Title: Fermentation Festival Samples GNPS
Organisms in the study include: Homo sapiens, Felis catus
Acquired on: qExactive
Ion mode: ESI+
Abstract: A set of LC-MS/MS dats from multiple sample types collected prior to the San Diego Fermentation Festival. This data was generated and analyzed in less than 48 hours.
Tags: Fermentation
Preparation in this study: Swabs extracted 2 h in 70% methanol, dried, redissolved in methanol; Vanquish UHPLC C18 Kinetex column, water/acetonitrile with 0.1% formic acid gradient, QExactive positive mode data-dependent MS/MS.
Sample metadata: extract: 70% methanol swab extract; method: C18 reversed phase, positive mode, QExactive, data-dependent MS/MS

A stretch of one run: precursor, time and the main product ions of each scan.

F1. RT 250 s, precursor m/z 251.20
dominant, >70% | 109.101 251.201
major, 30-70% | 107.086 119.086 121.101 123.117 133.101 135.117 147.117 159.117 165.128 233.190
minor, 10-30% | 105.070 109.065 111.081 123.081 125.096 131.086 135.081 137.096 145.101 149.133 151.111 161.133 175.148 179.143 193.159 215.179

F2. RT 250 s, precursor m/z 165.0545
dominant, >70% | 165.055
major, 30-70% | 121.029
minor, 10-30% | 141.978
trace, <10% | 111.044 123.081

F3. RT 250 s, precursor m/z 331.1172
dominant, >70% | 149.060 165.055
minor, 10-30% | 105.034 121.028

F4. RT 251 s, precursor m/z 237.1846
dominant, >70% | 151.112
major, 30-70% | 127.112 133.101
minor, 10-30% | 105.070 107.086 109.065 109.101 121.101 123.117 125.096 143.107 145.101 155.106
trace, <10% | 119.085 123.081 127.076 131.085 139.112 147.117 159.117 177.164 201.163 219.174 237.185

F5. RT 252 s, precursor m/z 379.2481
dominant, >70% | 209.117
major, 30-70% | 121.102 125.096 379.247
minor, 10-30% | 107.086 109.065 109.102 119.086 123.081 125.060 127.112 133.101 145.101 147.117 149.096 149.133 153.091 155.107 173.132 183.138 191.106 251.059 279.053 361.236
trace, <10% | 159.117 163.112 165.090 207.137

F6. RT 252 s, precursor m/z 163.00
dominant, >70% | 139.982
minor, 10-30% | 105.034 116.966

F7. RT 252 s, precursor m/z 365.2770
dominant, >70% | 307.272
major, 30-70% | 126.053 240.232 262.214 365.277

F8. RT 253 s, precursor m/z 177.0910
dominant, >70% | 145.065 177.091
minor, 10-30% | 117.070 149.023
trace, <10% | 107.086 115.055 121.101 131.086 135.117 149.132 159.081 159.117

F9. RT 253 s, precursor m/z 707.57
dominant, >70% | 365.277
major, 30-70% | 262.214 307.272
minor, 10-30% | 126.053 240.232

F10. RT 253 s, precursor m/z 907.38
dominant, >70% | 365.277
minor, 10-30% | 126.053 240.232 262.214 307.271 366.280
trace, <10% | 365.323 367.285 565.368

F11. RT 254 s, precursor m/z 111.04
dominant, >70% | 111.081
major, 30-70% | 111.044

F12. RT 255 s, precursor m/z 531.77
dominant, >70% | 125.096
major, 30-70% | 101.060 107.086 109.065 111.081 119.086 123.080 133.101 143.107 149.096 153.091 234.202 505.336
minor, 10-30% | 109.101 121.102 127.112 139.122 265.792

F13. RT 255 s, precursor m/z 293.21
dominant, >70% | 293.211
major, 30-70% | 151.112 275.200
minor, 10-30% | 105.070 107.086 109.065 109.101 119.086 121.101 123.080 123.117 125.096 131.086 133.101 135.080 135.116 137.060 137.096 145.101 147.117 149.096 159.117 163.112 165.127 177.054 177.127 229.195 257.189

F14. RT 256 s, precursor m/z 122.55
dominant, >70% | 116.966
major, 30-70% | 100.025 117.967
minor, 10-30% | 104.963

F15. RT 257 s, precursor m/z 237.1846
dominant, >70% | 151.112
major, 30-70% | 127.112 133.101
minor, 10-30% | 105.070 107.086 109.065 109.101 121.101 123.117 125.096 143.107 145.101 155.107
trace, <10% | 119.086 123.080 127.076 131.086 135.080 135.117 139.112 147.117 159.117 173.133 177.127 179.107 201.163 219.174 237.184

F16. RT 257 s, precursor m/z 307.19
dominant, >70% | 205.122
major, 30-70% | 163.075 191.106 289.179 307.187
minor, 10-30% | 107.086 109.101 123.080 125.096 135.080 149.096 153.091 165.091 171.102 175.111 243.173 261.185 271.169
trace, <10% | 105.070 131.086 133.101 137.096 145.101 149.060 151.075 163.111 177.127 203.143

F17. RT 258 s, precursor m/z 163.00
dominant, >70% | 139.982
minor, 10-30% | 105.034 116.966

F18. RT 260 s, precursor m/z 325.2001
dominant, >70% | 191.106 209.117 289.180
major, 30-70% | 123.080 151.112 261.184 307.190
minor, 10-30% | 105.070 107.086 109.065 109.101 111.081 121.102 125.096 135.080 137.096 145.101 149.096 151.075 153.091 163.112 165.091 181.122 205.123 207.102 243.174 271.170 325.198

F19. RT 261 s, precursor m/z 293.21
dominant, >70% | 275.200 293.211
major, 30-70% | 107.086 119.086 137.096 149.096 151.112 163.111 223.132
minor, 10-30% | 105.070 109.101 121.065 121.101 123.081 125.096 131.085 133.101 135.080 135.117 145.101 147.117 159.117 173.132 175.112 177.127 191.143 229.194 257.189

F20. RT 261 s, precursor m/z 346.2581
dominant, >70% | 257.211
minor, 10-30% | 109.101 183.174 201.185
trace, <10% | 103.039 123.081 123.117 125.096 146.081 285.206 293.211

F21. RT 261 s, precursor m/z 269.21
dominant, >70% | 121.101
major, 30-70% | 107.086 109.102 113.096 123.117 135.117 149.133 165.127 205.195 215.179 233.190 251.199
minor, 10-30% | 123.080 125.096 127.111 131.085 137.132 149.096 153.128 155.107 159.117 177.127
trace, <10% | 105.070 119.086 125.059 145.101 153.090 163.112

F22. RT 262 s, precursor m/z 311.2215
dominant, >70% | 275.200 293.211
major, 30-70% | 107.086 109.101 121.101 125.096 127.112 139.112 149.096 155.107 163.112 209.117 237.112
minor, 10-30% | 119.086 131.085 133.101 135.080 135.117 137.096 145.101 147.117 151.112 165.127 167.107 193.122 195.138 247.206 311.219

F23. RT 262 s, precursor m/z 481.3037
dominant, >70% | 322.274
major, 30-70% | 166.026 280.263
minor, 10-30% | 142.026 262.253 263.237 304.263
trace, <10% | 102.055 109.101 122.000 140.011 252.268

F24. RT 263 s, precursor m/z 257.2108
dominant, >70% | 257.211
major, 30-70% | 109.101
minor, 10-30% | 103.076 123.117 183.174 201.185
trace, <10% | 101.060 107.086 117.091 123.080 141.091 145.101 165.164

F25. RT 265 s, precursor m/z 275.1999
dominant, >70% | 275.200
minor, 10-30% | 105.070 107.049 107.086 109.101 119.086 131.085 133.101 145.101 147.117 149.060 149.096 159.117 161.132 257.190
trace, <10% | 117.070 121.101 123.044 123.117 125.096 163.075 163.111 173.132 175.112 187.112 211.206 229.195 239.179

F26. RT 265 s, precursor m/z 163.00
dominant, >70% | 139.982
major, 30-70% | 105.034
minor, 10-30% | 116.966

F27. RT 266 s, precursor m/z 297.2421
dominant, >70% | 109.101 135.117 279.231
major, 30-70% | 107.086 113.096 121.101 123.117 125.096 133.101 149.132 153.127 243.210 261.221
minor, 10-30% | 111.081 119.086 127.112 131.085 135.081 137.132 145.101 147.117 151.148 159.117 161.133 163.148 173.132 187.148 233.226

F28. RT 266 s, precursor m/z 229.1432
dominant, >70% | 109.101
major, 30-70% | 229.143
minor, 10-30% | 113.060 119.086 155.107 173.117
trace, <10% | 111.081 137.096

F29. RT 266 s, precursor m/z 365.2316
dominant, >70% | 207.138 365.230
major, 30-70% | 107.086 109.101 137.096 163.112 165.091 291.195
minor, 10-30% | 119.086 125.096 135.081 135.117 139.112 145.101 147.117 149.096 159.117 161.096 161.133 171.117 179.106 180.989 189.127 245.190 273.184
trace, <10% | 105.070 109.065 179.143

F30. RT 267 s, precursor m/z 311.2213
dominant, >70% | 275.200 293.211
major, 30-70% | 107.086 109.101 121.101 125.096 137.096 139.112 151.112 155.107
minor, 10-30% | 119.086 123.081 127.112 131.085 133.101 135.117 147.117 149.096 159.117 161.096 163.111 165.127 167.107 177.127 247.206 257.189 265.215 311.219

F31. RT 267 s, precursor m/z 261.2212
dominant, >70% | 261.221
major, 30-70% | 163.112 243.210
minor, 10-30% | 109.101 121.101 131.086 135.117 145.101 147.117 149.023 159.117 161.132 175.148 177.127
trace, <10% | 105.070 107.086 119.086 123.117 133.101 149.132 151.112 163.147 165.127 173.132 187.148 191.143 201.164 205.159

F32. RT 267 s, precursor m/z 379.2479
dominant, >70% | 379.247
major, 30-70% | 127.111 209.117
minor, 10-30% | 105.070 107.086 109.065 109.101 119.085 121.101 123.080 125.096 127.075 133.101 135.080 145.101 147.117 149.096 149.132 151.111 153.091 159.117 163.112 167.106 173.132 193.159 301.215 333.203 361.237

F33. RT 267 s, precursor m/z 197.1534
dominant, >70% | 169.159
minor, 10-30% | 109.102 127.112
trace, <10% | 105.070 107.086 109.065 119.086 121.101 123.117 127.075 133.101 137.096 137.132 151.112 151.148 161.132 168.097 177.103 179.107 179.143 186.109 197.154

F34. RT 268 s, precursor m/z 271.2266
dominant, >70% | 271.226
major, 30-70% | 109.101
minor, 10-30% | 103.076 123.117 197.190 215.200
trace, <10% | 107.086 111.081 111.117 113.096 117.091 119.085 121.101 123.081 125.096 127.112 133.101 135.117 137.096 137.132 155.106 159.029 159.117 179.180 207.174 225.184 253.158 253.195

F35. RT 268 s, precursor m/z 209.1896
dominant, >70% | 209.190
major, 30-70% | 125.096 135.117 153.127
minor, 10-30% | 107.086 109.101 121.101 123.081 133.102 151.112 167.143 177.103
trace, <10% | 109.065 111.080 123.117 135.080 139.112 149.059 149.096 149.133 151.148 153.091 163.112 173.132 186.109 191.106 191.143 191.180

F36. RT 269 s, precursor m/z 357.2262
dominant, >70% | 254.248
minor, 10-30% | 147.044 357.225
trace, <10% | 149.060

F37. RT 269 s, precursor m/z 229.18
dominant, >70% | 109.101
minor, 10-30% | 155.107 173.117
trace, <10% | 111.081 119.086 137.096 155.143 229.177

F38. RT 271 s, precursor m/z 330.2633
dominant, >70% | 125.096 189.112 277.216
major, 30-70% | 151.112 161.132 171.102 179.143
minor, 10-30% | 105.070 107.086 109.101 119.086 121.101 133.101 135.080 135.117 149.132 163.112 241.195 259.205
trace, <10% | 111.081 123.117 143.107 145.101 147.117 153.091 173.133 231.210 266.219

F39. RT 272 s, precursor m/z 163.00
dominant, >70% | 139.982
major, 30-70% | 105.034
minor, 10-30% | 116.966

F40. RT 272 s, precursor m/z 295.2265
dominant, >70% | 151.112 277.216
major, 30-70% | 107.086 109.101 121.101 125.096 133.101 135.117 149.132 161.132 163.112
minor, 10-30% | 105.070 111.081 119.086 123.117 135.081 137.096 145.101 147.117 153.127 159.117 167.107 175.148 177.127 179.143 249.078 259.205 295.226

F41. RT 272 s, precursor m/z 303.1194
dominant, >70% | 257.086
major, 30-70% | 280.102 303.120
minor, 10-30% | 116.966 183.013
trace, <10% | 109.101 123.117 197.029 209.028 211.045 237.060

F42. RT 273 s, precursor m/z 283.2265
dominant, >70% | 107.086 109.101 121.101 125.096 265.216
major, 30-70% | 123.117 133.101 135.117 139.112 149.133 167.106 229.195 247.206 283.226
minor, 10-30% | 105.070 107.049 109.065 119.086 135.081 147.117 151.112 153.091 159.117 173.132 181.122 219.175 237.184 265.182

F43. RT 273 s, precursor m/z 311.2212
dominant, >70% | 293.211
major, 30-70% | 107.086 109.101 121.101 125.096 127.112 155.106 181.122 247.205 275.200
minor, 10-30% | 111.081 119.086 123.080 131.086 133.101 135.117 137.096 139.075 139.112 145.101 147.117 149.096 151.111 163.112 165.127 177.127 229.195 265.215

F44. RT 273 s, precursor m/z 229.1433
dominant, >70% | 109.101
major, 30-70% | 229.143
minor, 10-30% | 155.106 173.117
trace, <10% | 111.081 113.060 119.086 137.096 155.143 173.153

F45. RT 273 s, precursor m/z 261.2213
dominant, >70% | 261.221
major, 30-70% | 149.096 243.210
minor, 10-30% | 121.101 131.086 133.101 135.117 145.101 147.117 149.023 159.116 161.132 163.112 173.132
trace, <10% | 105.070 107.086 109.101 119.086 123.117 137.096 149.132 163.148 175.147 177.127 187.148 191.143 233.226 243.140

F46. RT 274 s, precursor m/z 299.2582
dominant, >70% | 109.101 111.117
major, 30-70% | 107.086 119.086 121.101 123.117 125.096 133.101 135.117 141.127 147.117 149.132 161.132 163.148 175.148 189.164 245.226 263.236
minor, 10-30% | 105.070 107.049 111.081 137.096 137.132 151.112 165.127 179.143 193.158 235.169

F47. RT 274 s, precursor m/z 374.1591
dominant, >70% | 149.060 191.070
minor, 10-30% | 105.034 147.044
trace, <10% | 374.164

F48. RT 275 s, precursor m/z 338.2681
dominant, >70% | 278.247
major, 30-70% | 137.060 296.258
minor, 10-30% | 109.065 260.237 261.221 303.158
trace, <10% | 102.055 107.086 117.071 119.086 121.101 123.081 131.085 133.101 149.095 155.010 159.118 161.096 163.112 167.106 222.157 243.210 278.219 284.213 285.315 302.219 320.258

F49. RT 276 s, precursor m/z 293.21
dominant, >70% | 275.200 293.210
major, 30-70% | 107.086 137.096 149.096 151.112 163.111 223.133
minor, 10-30% | 105.070 109.101 119.086 121.101 123.081 125.096 131.085 133.101 135.080 135.117 145.101 147.117 149.133 159.116 165.127 173.132 177.127 205.122 247.205 257.190

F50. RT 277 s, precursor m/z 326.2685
dominant, >70% | 266.247
major, 30-70% | 248.237 249.221
minor, 10-30% | 102.055 109.065
trace, <10% | 109.101 121.101 123.081 133.101 149.060 231.209 284.258 308.259 317.197

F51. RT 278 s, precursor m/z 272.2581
dominant, >70% | 242.247 272.258
major, 30-70% | 254.247
minor, 10-30% | 212.201 226.252
trace, <10% | 109.101 121.101 123.117 212.237 214.080 236.237 237.221 254.111
